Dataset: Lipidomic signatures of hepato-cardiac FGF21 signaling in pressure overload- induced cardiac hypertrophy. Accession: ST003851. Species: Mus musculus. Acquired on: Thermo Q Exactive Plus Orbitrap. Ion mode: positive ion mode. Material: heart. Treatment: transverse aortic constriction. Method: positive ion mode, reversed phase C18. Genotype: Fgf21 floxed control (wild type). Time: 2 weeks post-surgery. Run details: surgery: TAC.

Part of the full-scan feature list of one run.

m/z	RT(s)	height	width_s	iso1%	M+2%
734.6300	861	3.2e5	5	-	-
911.7588	861	1.5e5	8	86	-
384.2740	861	7.3e4	68	-	-
195.1491	861	6.9e4	40	-	-
180.1381	862	1.6e5	162	-	-
662.6451	863	1.4e6	5	45	-
644.6341	863	6.6e5	5	43	-
858.6945	863	4.7e5	12	57	-
594.6186	863	2.0e5	8	-	-
577.5190	864	1.1e6	5	37	-
1028.7889	864	9.0e5	5	58	67
1033.7437	864	3.1e5	7	69	-
575.5032	864	2.5e5	9	42	-
816.6505	864	1.8e5	25	-	-
684.6273	864	1.6e5	8	-	-
364.2322	864	1.2e5	171	-	-
288.1800	864	7.2e4	58	-	-
826.7104	865	1.2e6	7	49	-
680.6665	865	9.2e5	4	-	-
854.6628	865	7.6e5	7	-	-
848.6937	865	7.3e5	9	-	-
709.7183	865	6.0e5	4	-	-
651.5343	865	4.1e5	7	-	-
786.6374	865	3.9e5	7	-	-
282.2785	865	3.2e5	7	-	-
420.2950	865	2.0e5	52	-	-
392.2636	865	1.7e5	53	-	-
817.6515	865	1.7e5	12	-	-
290.1593	865	1.7e5	33	-	-
460.3264	865	1.7e5	50	-	-
458.3110	865	1.5e5	39	-	-
332.2072	865	1.5e5	9	-	-
474.3058	865	1.5e5	41	-	-
422.2746	865	1.5e5	40	-	-
416.3002	865	1.4e5	52	-	-
504.3528	865	1.3e5	49	-	-
464.3215	865	1.3e5	52	-	-
430.3159	865	1.3e5	56	-	-
227.1750	865	1.2e5	94	-	-
386.2532	865	1.2e5	58	-	-
334.2213	865	1.2e5	75	-	-
601.5196	865	1.1e5	15	-	-
546.3999	865	1.0e5	107	-	-
488.3579	865	1.0e5	37	-	-
168.1017	865	9.9e4	74	-	-
458.3472	865	9.9e4	106	-	-
617.4669	865	9.8e4	42	-	-
175.1228	865	9.7e4	33	-	-
170.0962	865	9.5e4	179	-	-
492.3529	865	9.5e4	19	-	-
384.3467	865	9.1e4	12	-	-
534.3633	865	8.9e4	26	-	-
388.2325	865	8.7e4	33	-	-
486.3427	865	8.4e4	37	-	-
562.4032	865	8.1e4	37	-	-
239.1274	865	8.0e4	42	-	-
256.2630	865	8.0e4	46	-	-
213.1595	865	8.0e4	15	-	-
372.2224	865	7.9e4	17	-	-
576.3744	865	7.9e4	23	-	-
658.5104	865	7.6e4	36	-	-
396.4560	865	7.5e4	28	-	-
346.3463	865	7.4e4	32	-	-
184.1807	865	7.4e4	32	-	-
518.3689	865	7.4e4	26	-	-
416.2145	865	7.1e4	28	-	-
835.5979	867	1.5e6	6	-	-
841.6791	867	9.0e5	6	-	-
778.5901	867	3.9e5	7	-	-
856.7155	867	3.8e5	6	-	-
804.6857	867	3.2e5	11	-	-
830.6992	867	2.9e5	10	59	-
603.5341	867	2.7e5	8	-	-
360.2377	867	2.7e5	48	-	-
239.1485	867	2.3e5	92	-	-
158.1538	867	2.3e5	137	-	-
374.2531	867	2.2e5	66	-	-
444.2952	867	1.7e5	39	-	-
404.3001	867	1.7e5	38	-	-
348.2375	867	1.6e5	52	-	-
358.2584	867	1.6e5	72	-	-
344.2425	867	1.6e5	82	-	-
488.3213	867	1.6e5	34	-	-
320.2062	867	1.6e5	67	-	-
362.2165	867	1.5e5	70	-	-
402.2481	867	1.5e5	48	-	-
390.2844	867	1.5e5	53	-	-
270.3150	867	1.4e5	111	-	-
448.3265	867	1.4e5	41	-	-
394.2794	867	1.4e5	27	-	-
416.2639	867	1.4e5	40	-	-
222.1485	867	1.4e5	189	-	-
472.3267	867	1.3e5	10	-	-
506.3323	867	1.3e5	33	-	-
478.3372	867	1.3e5	22	-	-
432.2377	867	1.3e5	53	-	-
597.6014	867	1.3e5	20	-	-
176.1392	867	1.2e5	32	-	-
434.2745	867	1.2e5	53	-	-
272.2579	867	1.2e5	68	-	-
516.3529	867	1.2e5	23	-	-
502.3369	867	1.1e5	39	-	-
195.1378	867	1.1e5	89	-	-
272.1851	867	1.1e5	68	-	-
330.2636	867	1.1e5	74	-	-
612.5565	867	1.0e5	12	-	-
504.3159	867	1.0e5	35	-	-
238.2122	867	1.0e5	23	-	-
518.3321	867	9.9e4	37	-	-
180.1017	867	9.9e4	140	-	-
304.1751	867	9.7e4	18	-	-
478.3008	867	9.6e4	37	-	-
169.1334	867	9.5e4	43	-	-
418.2431	867	9.5e4	40	-	-
492.4046	867	9.5e4	37	-	-
355.2835	867	9.5e4	20	-	-
490.3008	867	9.4e4	33	-	-
380.2638	867	9.2e4	37	-	-
234.1486	867	9.2e4	22	-	-
193.1222	867	9.0e4	68	-	-
372.2375	867	8.9e4	37	-	-
187.1439	867	8.5e4	35	-	-
400.3783	867	8.4e4	25	-	-
182.1902	867	8.1e4	59	-	-
487.3589	867	8.0e4	26	-	-
184.1694	867	8.0e4	60	-	-
414.3209	867	7.9e4	44	-	-
378.2118	867	7.8e4	46	-	-
529.4140	867	7.8e4	33	-	-
352.3051	867	7.8e4	85	-	-
214.2276	867	7.4e4	20	-	-
195.1854	867	7.4e4	61	-	-
515.4240	870	2.7e5	42	-	-
884.7097	870	2.3e5	11	-	-
152.0704	870	1.2e5	196	-	-
529.4398	870	1.2e5	24	-	-
208.1330	870	1.1e5	175	-	-
198.1486	870	9.1e4	177	-	-
227.1274	870	9.0e4	74	-	-
473.3771	870	8.9e4	28	-	-
211.1934	871	4.2e5	28	-	-
390.2481	871	1.5e5	74	-	-
213.1904	871	1.4e5	26	-	-
315.2311	871	6.9e4	8	-	-
880.6797	872	2.3e5	5	-	-
668.6191	872	9.0e4	4	-	-
842.6641	873	1.1e5	4	-	-
888.7652	873	1.0e5	12	-	-
342.2268	873	8.0e4	74	-	-
225.2090	874	4.5e5	28	-	-
239.2245	874	1.9e5	30	-	-
227.2060	874	1.6e5	33	-	-
812.6961	874	9.5e4	8	-	-
930.8133	874	9.4e4	10	-	-
843.7314	875	1.1e6	10	53	13
865.7136	875	1.3e5	6	-	-
868.6772	875	1.1e5	7	63	-
800.6467	875	9.6e4	6	-	-
638.6454	876	1.4e6	7	45	-
846.6945	876	1.4e6	11	48	-
894.6930	876	1.3e5	6	-	-
872.7099	877	1.9e6	15	55	-
608.6341	877	9.3e5	6	-	-
676.6597	877	6.1e5	6	37	-
658.6488	877	2.8e5	8	-	-
346.2218	877	1.6e5	200	-	-
372.2738	877	1.1e5	120	-	-
330.2273	877	8.1e4	76	-	-
694.6816	879	1.9e6	5	41	-
723.7331	879	1.2e6	5	-	-
1495.9616	879	3.4e5	7	86	-
840.7272	879	2.4e5	6	-	-
814.6877	879	1.6e5	13	-	-
922.7257	879	1.4e5	9	-	-
1073.8608	879	7.9e4	8	-	-
695.5030	881	1.1e6	7	56	-
800.7161	881	7.9e5	7	54	-
758.6688	881	5.6e5	7	47	-
577.5185	881	4.4e5	6	45	-
684.6133	881	4.0e5	7	45	-
757.6492	881	2.3e5	6	-	-
744.6528	881	2.1e5	6	-	-
516.3316	881	2.0e5	117	-	-
366.2480	881	1.4e5	40	-	-
385.2729	881	1.4e5	6	-	-
488.3954	881	1.1e5	37	-	-
436.2904	881	9.1e4	35	-	-
830.5700	881	7.0e4	8	-	-
786.7003	882	1.8e6	9	53	14
710.6291	882	7.9e5	6	-	-
898.7269	882	3.2e5	15	66	-
726.6602	882	1.8e5	10	-	-
603.5348	882	1.3e5	7	-	-
460.2901	882	1.1e5	76	-	-
520.3477	882	1.1e5	66	-	-
400.2689	882	1.1e5	74	-	-
246.2423	882	1.0e5	92	-	-
474.3422	882	1.0e5	66	-	-
356.2426	882	9.1e4	76	-	-
444.3317	882	8.2e4	61	-	-
346.2582	882	8.1e4	59	-	-
759.6374	882	7.5e4	8	-	-
475.2882	882	7.3e4	14	-	-
167.1065	882	7.3e4	44	-	-
462.3423	882	7.2e4	24	-	-
736.6450	883	4.6e5	5	48	-
501.4081	883	3.6e5	37	-	-
362.2529	883	1.7e5	68	-	-
956.8281	883	1.1e5	12	-	-
420.2587	883	1.0e5	155	-	-
516.4271	883	1.0e5	41	-	-
430.2796	883	1.0e5	72	-	-
634.4527	883	8.1e4	82	-	-
562.3584	883	7.4e4	10	-	-
165.0909	883	7.1e4	44	-	-
297.2419	883	7.1e4	68	-	-
434.3108	885	1.6e5	52	-	-
176.1279	885	1.4e5	92	-	-
1488.9877	886	1.8e6	11	95	-
1438.9719	886	1.0e6	7	78	-
621.4876	886	9.8e5	9	51	-
571.4714	886	8.6e5	7	-	-
852.7066	886	6.0e5	12	-	-
1421.9454	886	5.9e5	9	-	-
1462.9718	886	5.4e5	9	87	-
1058.8126	886	4.7e5	9	-	-
1469.9431	886	4.6e5	7	-	-
310.3096	886	2.1e5	18	-	-
450.3058	886	1.6e5	74	-	-
902.7213	888	1.4e6	6	-	-
508.3491	888	1.1e6	14	-	-
910.7265	888	1.1e6	7	-	-
388.2548	888	1.1e6	7	-	-
169.0856	888	1.0e6	7	-	-
590.4275	888	8.8e5	7	-	-
369.3508	888	5.1e5	6	-	-
235.0959	888	3.5e5	7	-	-
833.5816	888	3.3e5	5	-	-
195.1225	888	2.5e5	11	-	-
394.3526	888	2.3e5	14	-	-
697.5179	888	2.3e5	7	-	-
153.0907	888	2.1e5	14	-	-
500.3706	888	1.9e5	130	-	-
316.2113	888	1.8e5	30	-	-
186.0578	890	9.7e5	142	-	-
665.5131	890	3.9e5	14	-	-
622.6498	890	3.4e5	8	-	-
267.1584	890	1.4e5	47	-	-
788.6730	892	5.4e5	28	69	-
890.7794	892	3.5e5	10	-	-
886.7252	892	3.0e5	12	-	-
696.6862	892	2.5e5	6	-	-
860.7090	892	2.4e5	18	-	-
673.5182	894	1.1e6	12	49	-
813.6832	894	6.3e5	23	-	-
758.5686	894	4.4e5	44	45	-
794.6440	894	3.7e5	10	-	-
810.6002	894	3.4e5	33	-	-
807.5723	894	3.4e5	44	-	-
914.7223	894	3.1e5	13	-	-
487.3924	894	2.9e5	31	-	-
787.6035	894	2.6e5	12	-	-
682.5398	894	2.4e5	8	-	-
783.5722	894	1.4e5	23	-	-
168.1015	894	9.5e4	8	-	-
1484.0346	896	1.0e6	6	-	-
864.7057	896	8.4e5	15	-	-
878.7217	896	8.2e5	8	-	-
828.6769	896	5.3e5	14	-	-
784.5842	896	1.7e5	25	-	-
341.3040	896	1.6e5	42	-	-
735.5713	896	1.2e5	23	-	-
793.5566	896	1.2e5	10	-	-
762.5999	896	1.1e5	10	-	-
802.6892	898	8.8e5	10	63	-
832.7144	898	1.1e5	10	-	-
867.7257	900	1.5e6	19	-	-
890.7218	900	1.3e6	8	51	-
833.4718	900	9.2e5	8	56	-
369.3504	900	8.3e5	8	-	-
850.4981	900	7.8e5	8	-	-
851.4819	900	5.6e5	8	47	-
634.5391	902	1.9e6	12	43	10
892.7160	902	1.5e6	10	-	-
941.7404	902	7.2e5	8	-	-
828.7066	902	6.6e5	8	-	-
874.7251	902	4.8e5	12	69	-
917.7194	902	2.1e5	19	-	-
183.1012	902	1.5e5	53	-	-
1012.8315	904	1.9e6	6	74	-
856.7290	904	1.2e6	10	-	-
1026.8469	904	8.6e5	6	-	-
865.7075	904	8.0e5	6	-	-
738.6601	904	4.8e5	6	-	-
983.7805	904	4.7e5	6	-	-
712.6442	904	3.6e5	13	-	-
1429.9925	904	2.2e5	11	-	-
759.6368	904	1.5e5	25	-	-
754.6487	904	1.5e5	12	-	-
900.7402	904	1.5e5	8	-	-
290.1589	904	1.4e5	27	-	-
830.5683	904	1.3e5	25	-	-
193.1218	904	1.1e5	21	-	-
556.4415	904	1.1e5	29	-	-
948.8002	907	1.4e6	8	65	-
587.5034	907	1.4e6	8	-	-
1437.9778	907	9.2e5	8	89	-
675.5345	907	3.4e5	12	55	-
226.1797	907	1.7e5	123	-	-
348.3251	907	1.3e5	27	-	-
270.3147	907	1.2e5	29	-	-
790.6913	909	1.6e6	11	63	-
651.5353	909	6.6e5	9	54	-
1018.7832	909	6.5e5	15	81	-
826.7084	909	3.8e5	9	-	-
673.5180	909	3.2e5	8	-	-
832.7380	909	3.1e5	6	-	-
524.6386	909	2.7e5	9	-	-
358.3670	909	1.7e5	38	-	-
416.2138	909	1.1e5	21	-	-
336.2003	909	9.4e4	23	-	-
326.3777	909	8.7e4	100	-	-
1416.9878	911	1.7e6	9	82	-
858.7533	911	1.5e6	9	63	-
547.4713	911	1.4e6	9	33	-
886.7831	911	1.2e6	6	63	-
1399.9623	911	8.6e5	9	-	-
867.7055	911	4.0e5	21	-	-
332.2059	911	1.2e5	23	-	-
195.1374	911	1.1e5	25	-	-
330.2629	911	9.0e4	19	-	-
1474.9741	913	1.8e6	11	-	-
840.7064	913	1.6e6	6	67	30
959.7809	913	1.0e6	8	-	-
339.2882	913	7.7e5	11	-	-
619.5287	913	5.4e5	8	-	-
930.7532	913	4.2e5	15	59	-
734.5687	913	2.7e5	37	-	-
1433.9814	913	2.3e5	8	-	-
334.1849	913	1.4e5	40	-	-
1010.8160	915	1.7e6	15	-	-
880.7356	915	1.3e6	19	59	-
1038.8470	915	1.0e6	23	85	-
1037.8333	915	5.8e5	23	-	-
1064.8601	915	5.6e5	21	72	-
636.5557	915	3.8e5	27	-	-
228.1952	915	1.9e5	31	-	-
152.0701	915	1.1e5	21	-	-
542.5648	915	1.0e5	25	-	-
869.7225	917	1.7e6	8	-	-
909.7667	917	8.3e5	6	-	-
778.6910	917	5.8e5	8	-	-
911.7621	917	4.0e5	17	-	-
980.8533	919	1.9e6	8	-	-
868.7191	919	1.1e6	12	-	-
967.8419	919	8.8e5	8	-	-
1020.7993	919	6.4e5	15	82	-
804.7075	919	5.6e5	8	60	-
1439.9928	919	4.3e5	15	-	-
374.3407	919	1.2e5	29	-	-
1000.8310	921	1.6e6	8	75	-
1484.0372	921	1.4e6	12	-	-
615.5338	921	1.3e6	10	46	-
900.8010	921	1.1e6	8	-	-
987.7938	921	1.1e6	15	-	-
1466.0077	921	1.0e6	10	-	-
1200.8922	921	8.6e5	10	77	-
927.8200	921	8.4e5	8	-	-
1226.9075	921	5.6e5	8	97	-
330.3359	921	2.0e5	102	-	-
399.2517	923	1.7e6	8	-	-
708.5265	923	1.6e6	6	-	-
1011.8183	923	1.5e6	19	-	-
910.7582	923	1.4e6	10	-	-
994.7575	923	9.2e5	19	-	-
1052.8626	923	8.4e5	17	79	-
1036.8313	923	6.7e5	6	-	-
956.7683	923	2.6e5	8	-	-
1025.8350	923	2.6e5	19	-	-
740.6755	925	8.4e5	8	-	-
1419.0038	925	7.1e5	10	86	-
1401.9774	925	5.2e5	8	97	-
1461.0016	925	2.3e5	12	-	-
975.8183	928	1.9e6	10	97	-
604.5371	928	1.6e6	12	22	-
883.7570	928	1.6e6	10	-	-
834.7542	928	1.5e6	6	-	-
1002.8466	928	1.3e6	21	-	-
385.2727	928	4.1e5	14	-	-
932.7452	928	2.2e5	12	-	-
932.7691	930	1.7e6	10	64	-
962.7928	930	1.6e6	14	68	-
861.7732	930	1.1e6	8	-	-
996.7742	930	8.5e5	19	75	-
1066.8786	930	4.3e5	21	-	-
424.3623	930	1.4e5	14	-	-
496.4198	930	1.1e5	46	-	-
1014.8474	932	1.4e6	19	73	-
1012.8315	932	1.3e6	18	-	-
1040.8626	932	7.4e5	21	78	-
